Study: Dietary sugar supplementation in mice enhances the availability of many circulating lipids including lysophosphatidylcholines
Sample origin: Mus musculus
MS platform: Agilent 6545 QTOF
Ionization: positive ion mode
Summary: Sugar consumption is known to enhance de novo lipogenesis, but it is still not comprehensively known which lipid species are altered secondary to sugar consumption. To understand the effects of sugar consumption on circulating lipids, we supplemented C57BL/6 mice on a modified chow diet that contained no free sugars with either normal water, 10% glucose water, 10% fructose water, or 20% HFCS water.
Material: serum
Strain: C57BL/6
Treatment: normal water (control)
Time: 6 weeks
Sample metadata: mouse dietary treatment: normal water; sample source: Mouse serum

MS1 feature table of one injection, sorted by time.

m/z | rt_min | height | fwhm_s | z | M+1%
487.4 | 3.12 | 5.2e2 | 5 | - | -
336.2 | 3.12 | 3.9e2 | 5 | - | -
716.4 | 3.12 | 3.9e2 | 7 | - | -
242.9 | 3.13 | 4.1e2 | 12 | - | -
416.2 | 3.13 | 2.6e2 | 5 | - | -
399.2 | 3.14 | 8.2e2 | 7 | - | -
521.3 | 3.14 | 6.3e2 | 13 | - | -
372.3 | 3.14 | 4.5e2 | 8 | - | -
268.3 | 3.14 | 3.4e2 | 5 | - | -
371.3 | 3.15 | 8.8e2 | 3 | - | -
640.9 | 3.15 | 4.7e2 | 10 | - | -
559.9 | 3.15 | 2.9e2 | 6 | - | -
1024.6 | 3.15 | 2.8e2 | 7 | - | -
559.4 | 3.15 | 5.1e2 | 6 | - | -
521.8 | 3.15 | 3.8e2 | 7 | - | -
520.3 | 3.15 | 3.6e2 | 4 | - | -
251.2 | 3.15 | 3.5e2 | 7 | - | -
1452.7 | 3.15 | 3.2e2 | 12 | - | -
764.8 | 3.15 | 2.8e2 | 10 | - | -
371.3 | 3.17 | 7.9e2 | 2 | - | -
640.4 | 3.17 | 7.1e2 | 7 | - | -
537.4 | 3.18 | 4.5e2 | 12 | - | -
980.6 | 3.19 | 4.9e2 | 9 | 1 | 66
440.9 | 3.19 | 4.8e2 | 100 | - | -
331.2 | 3.21 | 9.5e2 | 6 | - | -
936.6 | 3.21 | 6.0e2 | 13 | - | -
567.4 | 3.22 | 7.1e2 | 6 | - | -
320.2 | 3.22 | 5.0e2 | 6 | - | -
493.4 | 3.23 | 5.4e2 | 11 | - | -
499.3 | 3.24 | 4.4e2 | 13 | - | -
880.6 | 3.24 | 2.7e2 | 6 | - | -
1342.7 | 3.24 | 2.6e2 | 4 | - | -
592.3 | 3.25 | 3.8e2 | 6 | - | -
477.3 | 3.25 | 3.3e2 | 4 | - | -
937.6 | 3.25 | 3.2e2 | 6 | - | -
892.5 | 3.26 | 7.0e2 | 13 | 1 | 56
849.5 | 3.26 | 4.5e2 | 15 | - | -
449.3 | 3.28 | 4.0e2 | 6 | - | -
471.3 | 3.29 | 4.4e2 | 9 | - | -
588.8 | 3.30 | 4.0e2 | 12 | - | -
520.3 | 3.31 | 3.6e2 | 6 | - | -
566.8 | 3.32 | 3.3e2 | 4 | - | -
1342.7 | 3.33 | 2.8e2 | 4 | - | -
256.3 | 3.34 | 7.3e2 | 7 | - | -
287.3 | 3.34 | 5.2e2 | 8 | - | -
495.3 | 3.34 | 5.0e2 | 6 | - | -
535.3 | 3.34 | 4.4e2 | 4 | - | -
836.6 | 3.35 | 4.9e2 | 8 | - | -
848.5 | 3.36 | 7.7e2 | 16 | - | -
258.3 | 3.36 | 4.7e2 | 7 | - | -
804.5 | 3.38 | 9.1e2 | 11 | - | -
412.9 | 3.39 | 3.5e2 | 11 | - | -
284.3 | 3.39 | 6.2e2 | 9 | - | -
805.5 | 3.41 | 5.0e2 | 14 | - | -
253.2 | 3.41 | 3.7e2 | 7 | - | -
242.9 | 3.43 | 4.2e2 | 7 | - | -
398.3 | 3.44 | 8.9e2 | 11 | - | -
456.3 | 3.44 | 7.6e2 | 7 | - | -
470.3 | 3.44 | 4.5e2 | 7 | - | -
790.6 | 3.44 | 3.3e2 | 7 | - | -
760.5 | 3.45 | 8.0e2 | 14 | 1 | 65
924.8 | 3.46 | 1.0e3 | 99 | - | -
386.2 | 3.46 | 5.5e2 | 5 | - | -
1496.6 | 3.47 | 4.3e2 | 73 | - | -
748.8 | 3.48 | 1.2e3 | 23 | 1 | 29
1254.7 | 3.48 | 3.2e2 | 8 | - | -
535.3 | 3.49 | 5.1e2 | 9 | - | -
566.8 | 3.49 | 3.0e2 | 9 | - | -
300.3 | 3.49 | 4.4e2 | 11 | - | -
716.4 | 3.50 | 8.1e2 | 12 | - | -
200.2 | 3.50 | 3.2e2 | 4 | - | -
1452.7 | 3.50 | 3.1e2 | 16 | - | -
412.9 | 3.51 | 3.8e2 | 9 | - | -
313.1 | 3.51 | 3.6e2 | 7 | - | -
704.5 | 3.53 | 9.3e2 | 10 | 1 | 45
390.9 | 3.53 | 3.5e2 | 5 | - | -
293.2 | 3.57 | 4.3e2 | 2 | - | -
661.5 | 3.58 | 6.1e2 | 9 | - | -
283.2 | 3.59 | 4.0e2 | 9 | - | -
672.4 | 3.59 | 6.4e2 | 14 | - | -
660.5 | 3.60 | 1.4e3 | 10 | - | -
253.2 | 3.60 | 6.2e2 | 10 | - | -
512.3 | 3.61 | 4.5e2 | 8 | - | -
300.3 | 3.61 | 2.7e2 | 6 | - | -
501.4 | 3.62 | 1.0e3 | 19 | - | -
515.4 | 3.63 | 1.3e3 | 16 | - | -
571.4 | 3.63 | 1.0e3 | 8 | - | -
892.5 | 3.63 | 2.5e2 | 8 | - | -
296.3 | 3.64 | 1.1e3 | 10 | - | -
526.3 | 3.64 | 6.2e2 | 7 | - | -
242.9 | 3.64 | 4.4e2 | 9 | - | -
304.2 | 3.64 | 4.9e2 | 7 | - | -
590.3 | 3.65 | 7.1e2 | 8 | 1 | 40
766.3 | 3.65 | 3.8e2 | 6 | - | -
848.5 | 3.66 | 3.2e2 | 13 | - | -
664.5 | 3.67 | 2.9e2 | 4 | - | -
286.3 | 3.68 | 1.3e3 | 11 | - | -
566.8 | 3.68 | 3.0e2 | 5 | - | -
628.4 | 3.69 | 4.0e2 | 9 | - | -
620.4 | 3.69 | 4.0e2 | 7 | - | -
269.3 | 3.70 | 4.7e2 | 9 | - | -
578.4 | 3.71 | 3.7e2 | 6 | - | -
804.5 | 3.71 | 3.3e2 | 3 | - | -
516.4 | 3.72 | 6.0e2 | 15 | - | -
284.3 | 3.73 | 6.7e2 | 8 | - | -
542.3 | 3.73 | 4.9e2 | 5 | - | -
226.3 | 3.73 | 3.9e2 | 7 | - | -
523.4 | 3.76 | 4.5e2 | 6 | - | -
448.3 | 3.77 | 4.6e2 | 9 | - | -
763.3 | 3.78 | 8.0e2 | 13 | - | -
333.3 | 3.78 | 3.1e2 | 5 | - | -
362.3 | 3.78 | 8.5e2 | 12 | - | -
792.1 | 3.78 | 5.7e2 | 11 | - | -
332.3 | 3.80 | 1.1e3 | 11 | - | -
576.4 | 3.80 | 5.0e2 | 10 | - | -
1496.6 | 3.81 | 3.6e2 | 16 | - | -
749.3 | 3.83 | 1.2e3 | 10 | - | -
175.1 | 3.83 | 5.2e2 | 7 | - | -
614.2 | 3.83 | 9.6e2 | 12 | 1 | 38
814.1 | 3.83 | 7.7e2 | 9 | - | -
764.3 | 3.83 | 5.1e2 | 10 | - | -
562.4 | 3.85 | 6.8e2 | 19 | - | -
265.3 | 3.85 | 6.1e2 | 9 | - | -
777.3 | 3.85 | 5.5e2 | 10 | - | -
532.4 | 3.85 | 4.5e2 | 9 | - | -
566.3 | 3.86 | 9.2e2 | 9 | - | -
750.3 | 3.86 | 5.7e2 | 14 | - | -
502.4 | 3.87 | 5.5e2 | 22 | - | -
487.4 | 3.87 | 2.9e2 | 4 | - | -
485.4 | 3.88 | 1.6e3 | 8 | - | -
424.3 | 3.88 | 1.2e3 | 9 | - | -
617.4 | 3.88 | 8.8e2 | 6 | - | -
467.4 | 3.88 | 6.3e2 | 9 | - | -
742.3 | 3.90 | 5.3e2 | 8 | - | -
486.4 | 3.90 | 3.2e2 | 5 | - | -
278.2 | 3.90 | 2.7e2 | 3 | - | -
804.5 | 3.91 | 3.4e2 | 18 | - | -
655.3 | 3.92 | 1.1e3 | 11 | 1 | 41
742.4 | 3.92 | 5.1e2 | 11 | - | -
488.4 | 3.94 | 4.5e2 | 6 | - | -
482.3 | 3.97 | 1.1e3 | 7 | 1 | 30
441.4 | 3.99 | 1.4e3 | 9 | - | -
423.3 | 3.99 | 1.3e3 | 7 | - | -
258.3 | 3.99 | 4.7e2 | 14 | - | -
390.9 | 3.99 | 3.1e2 | 4 | - | -
718.3 | 4.02 | 1.1e3 | 8 | 1 | 36
401.3 | 4.03 | 5.2e2 | 9 | - | -
502.3 | 4.03 | 6.2e2 | 8 | - | -
444.3 | 4.03 | 3.9e2 | 7 | - | -
716.4 | 4.03 | 3.2e2 | 5 | - | -
916.2 | 4.03 | 3.1e2 | 3 | - | -
258.3 | 4.04 | 5.3e2 | 7 | - | -
466.4 | 4.04 | 3.3e2 | 5 | - | -
379.3 | 4.05 | 1.5e3 | 8 | 1 | 28
704.9 | 4.05 | 3.5e2 | 15 | - | -
372.3 | 4.07 | 4.5e2 | 4 | - | -
474.1 | 4.09 | 6.3e2 | 8 | - | -
501.4 | 4.11 | 3.7e2 | 29 | - | -
1496.6 | 4.12 | 3.6e2 | 25 | - | -
534.3 | 4.13 | 7.2e2 | 9 | - | -
422.4 | 4.13 | 5.0e2 | 6 | - | -
357.3 | 4.13 | 3.7e2 | 8 | - | -
447.2 | 4.14 | 7.3e2 | 7 | - | -
548.3 | 4.14 | 4.6e2 | 8 | - | -
283.2 | 4.14 | 3.2e2 | 4 | - | -
293.3 | 4.16 | 4.3e2 | 11 | - | -
480.3 | 4.16 | 3.6e2 | 4 | - | -
242.9 | 4.17 | 5.4e2 | 34 | - | -
638.8 | 4.19 | 3.0e2 | 5 | - | -
478.3 | 4.22 | 1.8e3 | 7 | 1 | 32
151.1 | 4.22 | 3.8e2 | 5 | - | -
308.3 | 4.22 | 3.6e2 | 5 | - | -
291.3 | 4.23 | 1.8e3 | 7 | 1 | 20
748.8 | 4.25 | 1.1e3 | 58 | - | -
1474.7 | 4.26 | 3.5e2 | 24 | - | -
546.4 | 4.27 | 1.7e3 | 8 | 1 | 30
247.2 | 4.28 | 3.9e2 | 4 | - | -
588.8 | 4.31 | 3.6e2 | 5 | - | -
854.6 | 4.32 | 4.0e2 | 9 | - | -
616.5 | 4.34 | 2.3e2 | 4 | - | -
284.3 | 4.37 | 7.7e2 | 9 | - | -
529.4 | 4.39 | 7.8e2 | 13 | - | -
810.6 | 4.39 | 5.3e2 | 11 | - | -
369.1 | 4.40 | 1.8e3 | 8 | 1 | 27
431.2 | 4.40 | 5.0e2 | 7 | - | -
508.3 | 4.41 | 7.5e2 | 10 | - | -
327.1 | 4.41 | 4.9e2 | 7 | - | -
814.8 | 4.41 | 3.3e2 | 3 | - | -
639.4 | 4.41 | 2.8e2 | 7 | - | -
672.4 | 4.41 | 2.6e2 | 5 | - | -
572.4 | 4.41 | 3.0e2 | 4 | - | -
704.9 | 4.43 | 3.3e2 | 7 | - | -
766.5 | 4.44 | 8.1e2 | 12 | 1 | 47
331.3 | 4.44 | 4.5e2 | 11 | - | -
214.9 | 4.44 | 4.2e2 | 3 | - | -
326.4 | 4.46 | 6.6e2 | 10 | - | -
395.3 | 4.46 | 3.6e2 | 8 | - | -
515.4 | 4.47 | 6.6e2 | 21 | - | -
688.5 | 4.47 | 6.5e2 | 17 | - | -
337.3 | 4.47 | 4.4e2 | 7 | - | -
892.5 | 4.47 | 3.0e2 | 9 | - | -
473.5 | 4.48 | 5.3e2 | 8 | - | -
416.4 | 4.48 | 4.3e2 | 8 | - | -
412.9 | 4.48 | 3.9e2 | 14 | - | -
330.3 | 4.49 | 1.5e3 | 12 | - | -
394.3 | 4.49 | 1.3e3 | 8 | - | -
354.3 | 4.49 | 1.2e3 | 9 | - | -
1276.7 | 4.49 | 3.3e2 | 23 | - | -
638.8 | 4.49 | 3.2e2 | 3 | - | -
1342.7 | 4.49 | 3.1e2 | 9 | - | -
568.3 | 4.49 | 2.2e2 | 4 | - | -
459.5 | 4.51 | 1.1e3 | 8 | 1 | 43
595.4 | 4.51 | 3.5e2 | 12 | - | -
265.3 | 4.51 | 4.6e2 | 9 | - | -
518.3 | 4.52 | 3.0e2 | 7 | - | -
290.2 | 4.54 | 6.6e2 | 7 | - | -
990.7 | 4.54 | 3.5e2 | 4 | - | -
722.5 | 4.55 | 1.1e3 | 12 | 1 | 48
644.5 | 4.56 | 1.2e3 | 14 | 1 | 40
412.9 | 4.56 | 4.4e2 | 37 | - | -
573.4 | 4.56 | 4.0e2 | 11 | - | -
638.8 | 4.57 | 2.7e2 | 8 | - | -
370.2 | 4.59 | 7.6e2 | 4 | - | -
287.2 | 4.61 | 4.1e2 | 7 | - | -
579.3 | 4.61 | 6.4e2 | 9 | - | -
573.9 | 4.61 | 4.1e2 | 7 | - | -
286.3 | 4.61 | 3.3e2 | 9 | - | -
533.3 | 4.62 | 1.5e3 | 10 | 1 | 49
655.3 | 4.62 | 1.2e3 | 10 | 1 | 43
1496.6 | 4.62 | 3.1e2 | 7 | - | -
678.5 | 4.63 | 1.5e3 | 9 | 1 | 38
492.2 | 4.63 | 4.1e2 | 5 | - | -
456.2 | 4.63 | 2.9e2 | 4 | - | -
369.1 | 4.64 | 1.3e3 | 8 | - | -
672.3 | 4.64 | 3.7e2 | 8 | - | -
551.3 | 4.64 | 3.6e2 | 6 | - | -
994.5 | 4.64 | 3.1e2 | 5 | - | -
383.2 | 4.65 | 8.4e2 | 8 | - | -
257.3 | 4.65 | 2.4e2 | 5 | - | -
1474.7 | 4.66 | 3.3e2 | 6 | - | -
508.3 | 4.66 | 7.5e2 | 7 | - | -
570.4 | 4.67 | 5.2e2 | 9 | - | -
588.8 | 4.67 | 3.9e2 | 19 | - | -
293.3 | 4.67 | 3.0e2 | 7 | - | -
716.4 | 4.68 | 3.2e2 | 9 | - | -
293.1 | 4.69 | 6.5e2 | 9 | - | -
634.5 | 4.70 | 1.8e3 | 10 | 1 | 40
704.9 | 4.70 | 3.2e2 | 6 | - | -
283.3 | 4.70 | 8.3e2 | 12 | - | -
990.7 | 4.70 | 3.6e2 | 10 | - | -
557.4 | 4.71 | 7.1e2 | 15 | - | -
556.4 | 4.74 | 1.8e3 | 16 | - | -
279.3 | 4.75 | 1.0e3 | 9 | - | -
610.8 | 4.75 | 3.5e2 | 6 | - | -
748.8 | 4.75 | 9.7e2 | 4 | - | -
400.3 | 4.76 | 4.2e2 | 6 | - | -
814.8 | 4.76 | 3.3e2 | 13 | - | -
528.4 | 4.76 | 2.9e2 | 7 | - | -
996.6 | 4.77 | 3.5e2 | 8 | - | -
313.3 | 4.78 | 3.7e2 | 2 | - | -
1496.6 | 4.78 | 2.9e2 | 7 | - | -
454.3 | 4.79 | 7.2e2 | 6 | - | -
513.4 | 4.79 | 6.5e2 | 10 | - | -
425.2 | 4.79 | 3.9e2 | 6 | - | -
1166.7 | 4.79 | 3.1e2 | 5 | - | -
590.4 | 4.80 | 1.8e3 | 9 | 1 | 31
716.4 | 4.81 | 4.2e2 | 6 | - | -
563.6 | 4.81 | 3.3e2 | 3 | - | -
484.4 | 4.81 | 2.6e2 | 4 | - | -
792.8 | 4.82 | 6.7e2 | 51 | - | -
501.4 | 4.83 | 3.7e2 | 3 | - | -
515.4 | 4.84 | 4.1e2 | 11 | - | -
283.3 | 4.85 | 7.1e2 | 2 | - | -
990.7 | 4.85 | 3.4e2 | 4 | - | -
546.4 | 4.90 | 1.5e3 | 10 | 1 | 36
952.6 | 4.90 | 5.8e2 | 12 | 1 | 45
499.3 | 4.90 | 1.2e3 | 4 | - | -
694.3 | 4.93 | 9.8e2 | 8 | - | -
478.3 | 4.94 | 6.1e2 | 8 | - | -
892.5 | 4.95 | 3.3e2 | 20 | - | -
716.3 | 4.95 | 3.1e2 | 6 | - | -
502.4 | 4.96 | 1.2e3 | 9 | 1 | 40
908.6 | 4.96 | 4.6e2 | 13 | - | -
814.8 | 4.96 | 2.7e2 | 3 | - | -
572.4 | 4.98 | 3.2e2 | 13 | - | -
902.8 | 4.99 | 3.9e2 | 12 | - | -
544.3 | 4.99 | 2.8e2 | 3 | - | -
528.4 | 4.99 | 2.8e2 | 5 | - | -
1166.7 | 5.00 | 3.2e2 | 10 | - | -
469.4 | 5.00 | 5.4e2 | 16 | - | -
321.2 | 5.03 | 4.4e2 | 7 | - | -
638.8 | 5.03 | 3.2e2 | 6 | - | -
748.8 | 5.04 | 1.2e3 | 34 | - | -
760.5 | 5.04 | 4.3e2 | 67 | - | -
239.2 | 5.04 | 4.1e2 | 12 | - | -
990.7 | 5.04 | 3.7e2 | 8 | - | -
501.4 | 5.04 | 2.7e2 | 7 | - | -
284.3 | 5.05 | 5.1e2 | 10 | - | -
195.1 | 5.05 | 4.0e2 | 4 | - | -
610.8 | 5.06 | 3.6e2 | 4 | - | -
458.3 | 5.07 | 8.2e2 | 9 | - | -
363.3 | 5.07 | 4.5e2 | 13 | - | -
281.2 | 5.08 | 5.4e2 | 6 | - | -
580.4 | 5.08 | 4.2e2 | 8 | - | -
716.4 | 5.08 | 4.1e2 | 13 | - | -
786.8 | 5.08 | 2.7e2 | 5 | - | -
936.6 | 5.08 | 2.3e2 | 3 | - | -
864.5 | 5.09 | 5.1e2 | 17 | - | -
892.5 | 5.09 | 3.5e2 | 6 | - | -
814.8 | 5.09 | 3.3e2 | 8 | - | -
746.6 | 5.09 | 2.8e2 | 4 | - | -
424.4 | 5.09 | 1.6e3 | 15 | 1 | 26
286.3 | 5.09 | 4.7e2 | 9 | - | -
528.4 | 5.11 | 3.3e2 | 15 | - | -
414.3 | 5.13 | 3.8e2 | 5 | - | -
546.4 | 5.14 | 4.0e2 | 4 | - | -
426.4 | 5.15 | 8.9e2 | 12 | - | -
195.1 | 5.15 | 4.2e2 | 5 | - | -
476.3 | 5.18 | 4.9e2 | 7 | - | -
688.5 | 5.18 | 3.6e2 | 6 | - | -
312.3 | 5.19 | 6.5e2 | 9 | - | -
313.3 | 5.19 | 4.9e2 | 7 | - | -
820.5 | 5.19 | 4.0e2 | 17 | - | -
1276.7 | 5.19 | 2.8e2 | 3 | - | -
380.3 | 5.20 | 7.0e2 | 18 | - | -
257.3 | 5.20 | 4.3e2 | 9 | - | -
515.4 | 5.21 | 3.1e2 | 4 | - | -
502.4 | 5.22 | 3.2e2 | 3 | - | -
482.3 | 5.23 | 4.0e2 | 4 | - | -
520.3 | 5.23 | 3.2e2 | 5 | - | -
644.5 | 5.24 | 5.6e2 | 11 | - | -
892.5 | 5.24 | 3.9e2 | 41 | - | -
283.3 | 5.25 | 1.4e3 | 40 | - | -
760.5 | 5.25 | 5.1e2 | 231 | - | -
776.5 | 5.25 | 4.3e2 | 11 | - | -
484.4 | 5.25 | 3.7e2 | 3 | - | -
616.5 | 5.27 | 3.3e2 | 5 | - | -
594.4 | 5.29 | 3.3e2 | 3 | - | -
702.5 | 5.29 | 6.3e2 | 24 | - | -
588.8 | 5.29 | 3.5e2 | 8 | - | -
672.4 | 5.29 | 2.6e2 | 5 | - | -
263.2 | 5.31 | 3.4e2 | 7 | - | -
658.5 | 5.33 | 1.3e3 | 22 | - | -
299.3 | 5.33 | 5.0e2 | 11 | - | -
600.5 | 5.34 | 7.6e2 | 11 | - | -
1276.7 | 5.34 | 2.7e2 | 7 | - | -
544.3 | 5.36 | 6.1e2 | 9 | - | -
525.4 | 5.36 | 3.9e2 | 9 | - | -
1496.6 | 5.36 | 2.7e2 | 7 | - | -
748.8 | 5.37 | 1.0e3 | 26 | - | -
659.5 | 5.38 | 5.1e2 | 24 | - | -
1342.7 | 5.38 | 3.7e2 | 7 | - | -
732.4 | 5.38 | 2.6e2 | 5 | - | -
412.4 | 5.39 | 4.2e2 | 5 | - | -
294.3 | 5.40 | 5.0e2 | 4 | - | -
672.4 | 5.40 | 3.8e2 | 7 | - | -
703.5 | 5.40 | 2.7e2 | 4 | - | -
293.3 | 5.41 | 1.3e3 | 8 | - | -
557.4 | 5.41 | 3.2e2 | 8 | - | -
257.3 | 5.42 | 3.8e2 | 4 | - | -
614.5 | 5.45 | 1.5e3 | 24 | 1 | 36
556.4 | 5.45 | 8.9e2 | 9 | - | -
848.5 | 5.45 | 5.5e2 | 180 | - | -
1166.7 | 5.45 | 3.7e2 | 5 | - | -
515.4 | 5.45 | 2.9e2 | 4 | - | -
610.8 | 5.46 | 4.2e2 | 16 | - | -
716.4 | 5.47 | 4.6e2 | 32 | - | -
520.3 | 5.47 | 2.7e2 | 5 | - | -
704.9 | 5.47 | 2.7e2 | 4 | - | -
390.9 | 5.50 | 3.4e2 | 5 | - | -
588.8 | 5.53 | 3.2e2 | 9 | - | -
512.4 | 5.54 | 8.8e2 | 10 | - | -
279.3 | 5.55 | 4.6e2 | 7 | - | -
990.7 | 5.55 | 4.5e2 | 28 | - | -
864.5 | 5.55 | 3.1e2 | 3 | - | -
328.4 | 5.56 | 1.1e3 | 13 | - | -
526.4 | 5.57 | 1.8e3 | 25 | - | -
804.5 | 5.59 | 5.1e2 | 209 | - | -
462.8 | 5.59 | 3.5e2 | 7 | - | -
299.3 | 5.61 | 4.5e2 | 5 | - | -
704.5 | 5.61 | 2.9e2 | 3 | - | -
322.2 | 5.62 | 5.1e2 | 8 | - | -
616.5 | 5.62 | 3.1e2 | 20 | - | -
263.2 | 5.63 | 2.9e2 | 7 | - | -
908.6 | 5.64 | 3.4e2 | 8 | - | -
610.8 | 5.64 | 3.3e2 | 10 | - | -
902.8 | 5.65 | 3.0e2 | 5 | - | -
480.3 | 5.66 | 7.6e2 | 7 | - | -
468.4 | 5.68 | 8.4e2 | 9 | - | -
672.4 | 5.68 | 3.0e2 | 4 | - | -
792.8 | 5.69 | 7.0e2 | 30 | - | -
283.3 | 5.71 | 1.2e3 | 8 | - | -
864.5 | 5.71 | 2.6e2 | 4 | - | -
390.9 | 5.72 | 3.4e2 | 8 | - | -
501.4 | 5.74 | 3.7e2 | 8 | - | -
510.4 | 5.76 | 4.0e2 | 18 | - | -
336.3 | 5.77 | 1.0e3 | 8 | - | -
376.3 | 5.77 | 3.9e2 | 6 | - | -
412.9 | 5.77 | 3.3e2 | 15 | - | -
424.4 | 5.78 | 5.7e2 | 13 | - | -
